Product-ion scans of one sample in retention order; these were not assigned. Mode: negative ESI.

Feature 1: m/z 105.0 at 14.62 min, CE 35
59.0 100
87.7 23
87.7 21
87.6 14
81.0 13
94.0 12
70.6 12
79.1 10
57.1 10
62.9 10
50.2 9
51.3 9
66.6 8
50.7 8

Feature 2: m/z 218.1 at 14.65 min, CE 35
172.1 100
160.8 33
156.1 17
173.1 8

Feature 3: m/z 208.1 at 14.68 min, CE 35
172.1 100
156.1 18
173.1 10
159.9 6

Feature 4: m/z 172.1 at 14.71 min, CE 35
172.1 100
156.1 58
157.1 6

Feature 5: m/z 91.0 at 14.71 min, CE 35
87.7 100
87.7 91
64.6 46
81.1 45
67.6 44
62.1 44
54.9 43
77.3 40
69.1 39
62.6 39
53.7 37

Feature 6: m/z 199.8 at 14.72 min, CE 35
199.8 100
162.8 96
164.8 90
200.1 14

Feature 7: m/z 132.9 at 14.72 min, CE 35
132.9 100
115.9 5
87.7 3
91.9 1
91.9 1
70.6 1
62.1 1
132.9 1
83.9 1
110.3 1
87.7 1
92.6 1
70.8 1
65.5 1
109.6 1
73.8 1

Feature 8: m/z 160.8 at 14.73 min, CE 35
160.8 100
99.9 21
133.0 11
105.0 8
87.7 8
110.4 5
87.7 5
157.9 5
158.6 4
159.0 4
75.2 4
110.3 4
93.9 4
101.5 4
74.5 4
54.9 4
91.8 3
158.6 3
81.1 3
97.0 3
80.3 3
50.0 3
57.3 3
65.0 3
70.5 3
52.7 3
58.9 3

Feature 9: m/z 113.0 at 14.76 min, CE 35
69.0 100
113.0 6

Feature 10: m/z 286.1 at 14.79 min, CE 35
113.0 100
69.0 69
91.9 4

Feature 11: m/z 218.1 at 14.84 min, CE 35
172.1 100
156.1 20
160.8 16
173.1 7

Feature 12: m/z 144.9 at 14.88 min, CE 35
115.9 100
87.7 20
87.7 13
91.9 11
110.3 10
70.6 10
111.3 9
134.1 8
65.5 8
59.5 8
102.0 7
74.4 7
74.9 7
57.5 7
54.9 7
79.0 7
51.1 6
51.2 6

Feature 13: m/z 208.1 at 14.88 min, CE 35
172.1 100
156.1 22
173.1 11
159.9 8
162.8 6
157.9 4

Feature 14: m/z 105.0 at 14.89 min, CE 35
59.0 100
60.0 4

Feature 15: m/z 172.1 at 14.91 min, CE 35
172.1 100
156.1 43
157.1 4

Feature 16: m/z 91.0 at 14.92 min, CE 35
87.7 100
87.7 49
84.5 42
81.1 42
77.9 38
53.2 36
69.9 35
61.9 35
70.6 35
55.0 34
51.4 34
63.0 34
57.5 33
55.0 33
64.1 33
57.1 32

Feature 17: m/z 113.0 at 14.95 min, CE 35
69.0 100
113.0 6

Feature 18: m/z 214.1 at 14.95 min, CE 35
214.1 100
156.1 53
91.9 9
87.7 9
87.7 8
94.0 5
94.0 5
87.7 5
196.1 5
78.4 5
157.6 5
159.1 5
136.5 5
57.0 4
62.0 4
102.7 4
69.2 4
60.6 4
50.1 4
56.4 4
76.1 4
60.9 4
69.0 4
52.2 3

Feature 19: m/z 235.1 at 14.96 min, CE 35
62.0 100

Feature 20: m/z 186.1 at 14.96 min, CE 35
186.1 100
156.1 33
159.0 31
91.9 30
87.7 21
59.0 20
87.7 15
131.2 11
91.9 10
131.4 10
61.4 9
81.1 9
119.3 9
142.7 9
53.4 9
71.7 9
76.3 8
80.1 8
63.0 8
67.2 8
63.6 8
60.6 8
57.9 8

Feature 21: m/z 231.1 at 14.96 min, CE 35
58.0 100
172.1 13
186.1 10

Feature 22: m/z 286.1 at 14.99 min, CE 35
113.0 100
69.0 32

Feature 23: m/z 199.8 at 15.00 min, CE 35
162.8 100
164.8 90
199.8 78
200.1 17

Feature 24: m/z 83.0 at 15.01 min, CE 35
83.0 100
67.0 6

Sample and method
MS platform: Thermo Q Exactive Orbitrap
Study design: Retinal metabolite changes in transgenic Xenopus laevis after optic nerve crush injury, compared with sham surgery and uninjured contralateral controls. Retinas were sampled 12 and 27 days after injury, with pooled retinas per sample.
Run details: run type: blank
Title: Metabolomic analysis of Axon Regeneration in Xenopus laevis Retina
